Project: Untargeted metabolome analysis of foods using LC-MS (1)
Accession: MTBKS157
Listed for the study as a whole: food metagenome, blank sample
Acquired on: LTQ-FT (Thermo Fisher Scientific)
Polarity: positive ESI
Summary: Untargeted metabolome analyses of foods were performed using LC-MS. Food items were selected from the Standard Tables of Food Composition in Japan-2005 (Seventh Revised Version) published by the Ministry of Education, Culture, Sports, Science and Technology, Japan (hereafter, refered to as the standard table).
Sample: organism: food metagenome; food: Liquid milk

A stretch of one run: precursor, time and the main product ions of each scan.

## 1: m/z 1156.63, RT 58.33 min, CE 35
464.426 100.0; 742.903 65.2;
1055.895 33.5; 1095.945 21.8;
1024.596 19.4; 1118.453 14.9

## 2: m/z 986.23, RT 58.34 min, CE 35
964.174 100.0; 940.009 95.2;
895.125 58.3; 962.981 45.8;
926.462 44.1; 754.943 40.5;
653.975 36.3; 852.606 29.5;
900.503 23.9; 786.805 23.9;
780.976 23.5; 785.702 22.6;
976.627 22.1; 971.045 22.0;
964.990 20.1; 683.321 19.6;
912.103 14.0; 550.326 13.9;
883.625 13.8; 864.629 11.6;
941.468 11.0; 457.175 10.1;
898.498 9.4; 719.422 8.0;
678.097 7.8; 743.891 7.7;
731.474 7.7; 957.443 7.6;
759.876 7.6; 939.376 7.3;
323.918 7.0; 905.666 6.9;
597.579 6.8; 783.300 5.9;
959.903 5.7; 692.417 4.9

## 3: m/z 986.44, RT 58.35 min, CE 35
965.897 100.0; 968.919 40.5;
965.002 26.5; 956.514 24.5;
872.429 24.1; 935.239 20.0;
812.608 19.4; 975.037 17.3;
825.539 6.3; 820.095 6.0;
624.838 5.8; 730.764 4.2;
683.134 3.8; 867.724 3.6;
970.944 3.3; 783.938 2.9;
726.268 2.2

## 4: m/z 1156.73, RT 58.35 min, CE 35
1101.002 100.0; 1110.240 71.4;
305.216 65.4; 770.136 30.4;
449.650 28.2; 1098.304 26.5;
1102.124 24.9; 1139.579 21.4

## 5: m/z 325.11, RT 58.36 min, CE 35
268.162 100.0; 269.248 62.2;
288.971 11.6; 307.185 11.5;
212.069 4.0; 270.982 4.0;
258.861 3.6; 162.794 2.0

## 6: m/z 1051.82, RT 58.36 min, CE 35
988.817 100.0; 1007.385 83.9;
949.410 52.3; 951.374 15.9;
442.674 12.5

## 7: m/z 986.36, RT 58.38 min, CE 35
941.673 100.0; 948.484 65.8;
969.402 29.0; 889.967 28.1;
836.309 22.6; 899.712 22.5;
971.385 22.0; 963.208 19.9;
571.767 19.5; 654.423 17.5;
736.262 16.5; 866.838 16.5;
970.388 12.3; 731.368 12.0;
872.632 11.8; 547.880 11.0;
966.134 10.8; 745.148 10.6;
957.547 7.8; 967.715 7.5;
905.278 7.3; 580.401 7.3;
858.165 6.9; 771.863 6.8;
602.538 6.6; 716.381 5.3;
441.312 5.2; 898.980 3.7;
743.246 3.7; 476.511 3.6;
615.515 3.4; 843.628 3.4;
870.392 2.9; 824.671 2.7;
800.824 2.7; 311.028 2.7

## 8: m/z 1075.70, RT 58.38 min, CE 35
932.043 100.0; 1055.864 72.1;
372.323 23.9

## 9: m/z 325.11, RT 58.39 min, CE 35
268.226 100.0; 269.249 87.4;
288.978 24.9; 307.168 16.4;
252.940 4.5; 271.224 3.8;
278.986 3.4; 287.762 3.4;
258.187 2.7; 212.232 2.3;
241.144 2.2

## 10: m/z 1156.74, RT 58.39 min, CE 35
1069.087 100.0; 441.382 82.8;
828.847 73.3

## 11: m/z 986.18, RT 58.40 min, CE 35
963.197 100.0; 865.183 75.3;
965.801 69.6; 900.234 52.1;
966.775 51.6; 676.522 50.2;
888.494 48.4; 866.442 47.0;
616.497 43.8; 942.416 38.9;
972.603 31.8; 976.155 29.3;
528.128 28.2; 970.183 27.0;
941.434 24.2; 719.611 24.1;
897.634 24.1; 580.062 24.0;
927.290 22.9; 757.276 22.7;
385.908 21.7; 919.112 20.3;
832.667 20.3; 742.540 19.9;
973.422 17.3; 826.605 16.9;
442.477 15.5; 625.201 12.2;
917.924 12.1; 792.273 11.2;
486.049 9.9; 284.311 9.8;
441.670 9.6; 922.035 9.4;
526.260 9.2; 649.054 9.1

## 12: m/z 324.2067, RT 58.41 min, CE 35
268.161 100.0; 212.135 2.9

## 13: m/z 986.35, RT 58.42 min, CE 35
971.322 100.0; 903.176 38.5;
953.892 34.5; 831.345 30.4;
464.218 19.3; 786.841 19.3;
941.820 17.7; 742.781 17.7;
561.519 14.0; 719.387 13.9;
615.947 13.6; 338.127 8.3;
954.908 7.3; 959.772 7.0;
529.445 6.5; 353.887 5.1;
568.634 4.5; 730.396 3.6;
489.707 3.6; 905.827 3.0

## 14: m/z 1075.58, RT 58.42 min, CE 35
1028.711 100.0

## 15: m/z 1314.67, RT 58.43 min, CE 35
1288.907 100.0; 1273.315 38.1;
1293.215 21.5; 1139.036 15.9;
1290.382 11.9; 754.899 11.5;
859.618 5.4; 995.061 4.7

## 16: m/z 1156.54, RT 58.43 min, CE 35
1120.389 100.0; 1072.317 43.7;
1046.136 39.5; 697.489 30.2;
1122.228 26.7; 1121.448 20.6;
1082.020 10.5

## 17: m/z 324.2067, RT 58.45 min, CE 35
268.172 100.0; 212.079 2.5

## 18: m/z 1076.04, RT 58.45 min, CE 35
1023.667 100.0; 1060.464 36.1;
780.219 24.9; 971.058 18.3;
672.610 13.7; 1052.442 13.1;
817.305 11.7; 825.568 9.2;
591.262 8.2; 1053.620 4.5;
826.341 4.2; 595.036 3.6;
753.901 3.3; 864.206 2.4

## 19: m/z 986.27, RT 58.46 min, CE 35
792.110 100.0; 844.106 85.4;
919.191 74.1; 872.367 72.9;
769.242 70.0; 725.637 65.0;
968.715 64.4; 857.300 63.9;
972.292 52.2; 900.281 50.4;
841.804 44.7; 577.458 42.2;
825.601 41.9; 881.304 41.0;
944.486 35.1; 794.110 34.8;
967.828 32.6; 678.598 31.3;
878.291 27.3; 921.320 22.1;
624.525 18.2; 940.594 17.7;
867.615 17.5; 956.828 17.0;
928.158 15.2; 742.476 14.1;
597.476 12.4; 914.231 11.8;
617.211 11.7; 870.072 10.1;
882.844 8.9; 884.446 8.8;
512.313 6.5

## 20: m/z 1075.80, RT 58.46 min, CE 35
743.564 100.0; 863.663 98.4;
672.083 86.0; 1058.780 78.0;
985.809 36.4; 894.995 35.2;
977.880 24.8

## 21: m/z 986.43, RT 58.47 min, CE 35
969.597 100.0; 900.079 96.8;
965.279 86.8; 929.773 81.9;
882.013 54.5; 929.113 47.6;
956.925 46.8; 754.844 31.2;
694.566 27.6; 966.109 26.4;
864.665 24.9; 748.926 24.1;
884.528 21.0; 726.585 19.9;
625.342 18.4; 841.177 17.5;
743.006 15.8; 517.844 14.8;
916.783 13.4; 898.758 13.2;
921.830 13.0; 825.745 12.8;
725.394 11.6; 576.922 11.3;
730.779 11.0; 774.143 10.4;
791.085 10.3; 803.234 10.1;
743.795 9.9; 745.077 9.7;
690.609 9.6; 970.676 9.5;
872.561 9.3; 964.643 8.9;
754.015 8.9; 906.947 8.6

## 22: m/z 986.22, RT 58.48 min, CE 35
966.570 100.0; 912.286 76.6;
965.620 66.1; 969.835 60.2;
863.582 50.5; 867.956 29.7;
873.992 28.1; 742.546 26.9;
856.174 24.9; 971.857 23.6;
548.388 23.1; 968.988 22.7;
323.396 21.9; 743.472 18.6;
786.590 17.6; 876.132 17.1;
898.483 16.9; 748.889 16.8;
754.625 15.3; 964.161 14.7;
673.475 14.7; 320.809 14.6;
825.980 14.2; 944.531 13.0;
967.327 12.9; 731.206 11.6;
725.589 11.3; 949.673 10.7;
798.473 9.6; 983.640 9.2;
952.454 8.1; 720.766 7.9;
914.010 6.8; 954.604 6.8;
869.272 6.5; 604.473 5.6

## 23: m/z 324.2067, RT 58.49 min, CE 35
268.213 100.0; 212.165 3.9

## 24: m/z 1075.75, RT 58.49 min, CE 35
998.240 100.0; 1035.232 78.0;
780.760 41.6; 1041.841 38.3;
1039.344 36.2; 989.259 34.7;
972.952 33.6; 1011.568 31.8;
365.929 25.6; 696.621 25.5;
797.127 20.3; 795.587 16.5;
792.124 12.6; 863.783 11.5

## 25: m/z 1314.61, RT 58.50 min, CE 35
1295.803 100.0; 1229.105 45.1;
1178.497 26.7; 1294.429 21.2;
1095.147 16.8; 1288.616 15.0;
473.231 9.3; 1152.009 6.5;
556.271 6.0; 1224.066 5.4;
1075.186 5.1; 1263.597 4.8;
898.772 4.2; 1264.915 3.1

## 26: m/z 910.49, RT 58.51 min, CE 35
803.548 100.0; 845.811 80.8;
847.917 36.5; 819.276 29.8;
892.102 26.3; 743.647 10.4;
756.854 3.8

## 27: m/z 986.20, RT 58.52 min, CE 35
967.768 100.0; 969.690 74.0;
868.442 69.8; 948.411 64.2;
971.082 50.4; 946.513 49.6;
901.747 40.4; 814.458 36.7;
879.175 35.2; 964.432 33.7;
719.786 33.0; 974.380 30.7;
965.440 29.1; 942.611 27.1;
941.464 24.5; 953.989 23.1;
633.780 22.2; 786.947 21.6;
966.192 21.3; 679.735 19.5;
561.753 18.8; 969.034 17.5;
638.160 16.3; 805.167 16.0;
820.786 14.8; 949.608 14.3;
518.035 14.1; 624.514 13.5;
864.670 12.6; 927.636 12.6;
816.427 11.6; 875.662 11.2;
950.623 10.8; 781.660 10.7;
922.001 10.6; 743.052 9.2

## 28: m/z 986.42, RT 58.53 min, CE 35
625.375 100.0; 805.978 92.9;
833.672 92.4; 742.605 84.8;
441.717 57.9; 353.314 56.7;
519.289 45.6; 526.523 43.1;
324.768 32.1; 280.094 31.8;
930.288 31.6; 611.853 30.6;
957.331 30.4; 672.287 29.4;
744.323 18.1; 651.905 15.8

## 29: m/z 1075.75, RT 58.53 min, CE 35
1050.978 100.0; 1012.310 69.1;
1057.259 53.1; 982.992 48.4;
687.014 43.6; 949.478 30.0;
793.784 26.7; 548.295 21.9;
577.879 11.2; 1042.614 7.7;
385.437 5.7; 996.734 5.7

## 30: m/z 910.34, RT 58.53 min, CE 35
892.560 100.0; 742.066 51.4;
828.380 50.9; 891.189 39.9;
517.875 22.5; 819.481 19.9;
442.246 19.7; 812.250 17.5;
672.445 16.9; 390.948 16.5;
724.881 14.5; 865.810 14.0;
808.380 13.5; 810.952 11.4;
746.545 11.1; 883.907 7.8;
776.777 7.3; 432.284 6.8;
903.679 6.3; 882.822 5.7;
772.557 4.7; 898.838 3.9;
708.088 3.3; 308.772 2.5;
324.736 2.5; 773.814 2.5
